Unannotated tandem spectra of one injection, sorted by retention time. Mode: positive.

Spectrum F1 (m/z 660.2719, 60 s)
major [above 15% of base peak] | 246.1328, 247.1365
minor [below 15%] | 200.1279, 228.1246, 378.1746, 152.0589, 210.1099, 133.0503, 229.1273, 332.1711

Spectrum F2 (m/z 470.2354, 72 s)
major [above 15% of base peak] | 152.0558, 455.2358, 187.1087, 112.0842, 129.1019, 197.0948, 147.0770, 97.0261, 171.0778, 252.1274

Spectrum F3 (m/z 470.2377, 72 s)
major [above 15% of base peak] | 152.0555, 147.0767, 427.2388, 361.6851, 226.1219, 143.0810, 455.2368, 112.0511, 155.0790, 367.1111

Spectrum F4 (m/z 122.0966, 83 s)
major [above 15% of base peak] | 105.0696, 103.0541, 79.0540, 77.0381
minor [below 15%] | 95.0478, 104.0568, 106.0724, 78.0431, 102.0469, 105.0483

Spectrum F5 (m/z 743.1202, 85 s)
major [above 15% of base peak] | 622.0229, 623.0278, 105.0681
minor [below 15%] | 271.1471, 374.2086, 85.0297, 414.1849, 122.0935, 467.9950, 533.3461

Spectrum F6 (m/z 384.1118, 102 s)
major [above 15% of base peak] | 252.0729, 162.0769, 129.1021, 206.0671, 192.0501, 259.8483, 234.0614, 136.0805, 98.0611
minor [below 15%] | 110.0698

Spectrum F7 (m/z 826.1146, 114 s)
major [above 15% of base peak] | 622.0292, 188.0712, 205.0955, 623.0244
minor [below 15%] | 280.1218, 146.0623, 256.1678, 757.0828, 483.5857, 624.0402

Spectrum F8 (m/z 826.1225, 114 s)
major [above 15% of base peak] | 622.0276, 188.0702
minor [below 15%] | 623.0366, 280.1234, 206.0999, 620.9423, 298.1306, 611.0779, 189.0722, 655.8427

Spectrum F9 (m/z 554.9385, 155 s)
major [above 15% of base peak] | 554.9418, 129.0647, 426.1983, 211.1462, 528.2661, 86.0977, 548.9418, 504.2455, 230.1156, 129.1039

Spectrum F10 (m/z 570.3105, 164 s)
major [above 15% of base peak] | 120.0824, 86.0976, 247.1439, 213.1227, 169.0971, 129.1020, 217.1329, 136.0736, 358.2128, 227.1008

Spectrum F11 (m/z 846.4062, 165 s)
major [above 15% of base peak] | 415.2370, 846.4055, 183.1491, 422.1983, 535.2868, 365.1846, 442.7278, 268.1651, 664.3503, 582.8071

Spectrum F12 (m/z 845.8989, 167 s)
major [above 15% of base peak] | 845.9062, 422.2057, 415.2322, 183.1509, 211.1457
minor [below 15%] | 205.0951, 743.8499, 536.2909, 423.2069, 365.1808

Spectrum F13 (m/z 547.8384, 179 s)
major [above 15% of base peak] | 86.0961, 231.1690, 376.2131, 313.6841, 508.2883, 293.1486, 377.2224, 197.1026, 85.0663, 155.0840

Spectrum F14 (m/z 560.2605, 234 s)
major [above 15% of base peak] | 560.2580
minor [below 15%] | 558.2370, 431.1950, 232.9059, 554.2463, 110.0709, 357.8311, 518.2037, 322.9098, 253.0690

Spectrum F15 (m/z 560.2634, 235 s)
major [above 15% of base peak] | 560.2623
minor [below 15%] | 558.2567, 557.2598, 214.1299, 158.9638, 364.1151, 506.2378, 427.2638, 522.2902, 539.2435

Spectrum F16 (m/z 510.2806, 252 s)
major [above 15% of base peak] | 510.2804
minor [below 15%] | 140.0659, 413.8520, 120.0836, 452.1242, 269.1097, 382.8555, 120.0024, 457.2536, 460.9709

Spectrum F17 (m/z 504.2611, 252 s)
major [above 15% of base peak] | 504.2597
minor [below 15%] | 234.9243, 384.9986, 270.0036, 191.0124, 420.7695, 486.2538, 414.2070, 327.0611, 348.1548

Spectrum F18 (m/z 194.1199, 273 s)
major [above 15% of base peak] | 135.0432, 107.0485
minor [below 15%] | 150.0547, 79.0537, 136.0465, 108.0498, 176.1395

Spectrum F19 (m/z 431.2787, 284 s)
major [above 15% of base peak] | 431.2736, 90.9770
minor [below 15%] | 368.8080, 313.8938, 361.3609, 236.9266, 182.9163, 194.8658, 218.9050, 306.8992

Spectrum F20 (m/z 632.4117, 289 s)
major [above 15% of base peak] | 355.2625, 465.2526, 373.2729, 431.2750, 356.2674, 447.2419
minor [below 15%] | 466.2549, 374.2760, 483.2675, 337.2532

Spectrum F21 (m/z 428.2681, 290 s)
major [above 15% of base peak] | 355.2632, 356.2665
minor [below 15%] | 373.2743, 411.2181, 357.2692, 245.1528, 213.1645, 199.1489, 147.1162, 337.2502

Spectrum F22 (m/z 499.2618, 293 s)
major [above 15% of base peak] | 453.2599, 454.2624, 471.2655
minor [below 15%] | 455.2655, 435.2486, 213.1660, 472.2658, 355.2625, 447.2387, 480.2044

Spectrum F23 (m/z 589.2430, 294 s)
major [above 15% of base peak] | 453.2568, 447.2361, 459.2317, 454.2601, 465.2545
minor [below 15%] | 377.2380, 86.0979, 355.2775, 490.1830, 558.0065

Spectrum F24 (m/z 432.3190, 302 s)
major [above 15% of base peak] | 158.9636, 90.9773, 199.1531, 294.9792, 150.8927, 120.9863, 82.9466, 246.8893, 204.9334, 424.2018

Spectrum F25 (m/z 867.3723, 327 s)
major [above 15% of base peak] | 453.1672, 454.1701
minor [below 15%] | 453.2283, 226.9511, 645.2595, 437.1707, 136.0783, 762.8165, 799.9056, 865.6171

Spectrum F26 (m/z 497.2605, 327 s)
major [above 15% of base peak] | 437.1956, 83.0614
minor [below 15%] | 90.9773, 144.0023, 372.9029, 135.0465, 350.8887, 318.8479, 98.9772, 438.1914

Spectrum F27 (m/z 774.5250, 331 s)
major [above 15% of base peak] | 437.1934, 438.1966, 226.9504
minor [below 15%] | 691.2537, 149.1287, 86.0969, 194.9411, 361.1232, 589.1341, 437.1196

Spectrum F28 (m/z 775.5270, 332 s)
major [above 15% of base peak] | 437.1927, 157.0833, 438.2007
minor [below 15%] | 184.0689, 282.1149, 184.0505, 404.9195, 580.8414, 439.2431, 530.8256

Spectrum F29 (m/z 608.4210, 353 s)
major [above 15% of base peak] | 357.2790, 449.2577, 358.2824
minor [below 15%] | 467.2650, 431.2488, 450.2648, 432.2488, 403.2697, 175.1482, 412.2792

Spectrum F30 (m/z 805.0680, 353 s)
major [above 15% of base peak] | 415.2817, 416.2851, 433.2923
minor [below 15%] | 434.2957, 357.2803, 417.2873

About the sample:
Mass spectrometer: maXis
Study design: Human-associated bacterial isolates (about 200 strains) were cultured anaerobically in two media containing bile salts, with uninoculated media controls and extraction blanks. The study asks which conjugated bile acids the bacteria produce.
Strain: Prevotella oris F0302
Time: 72 h anaerobic incubation
Extract: methanol
Run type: medium control
Method: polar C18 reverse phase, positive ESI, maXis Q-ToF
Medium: fecal culture medium with bile salts
Data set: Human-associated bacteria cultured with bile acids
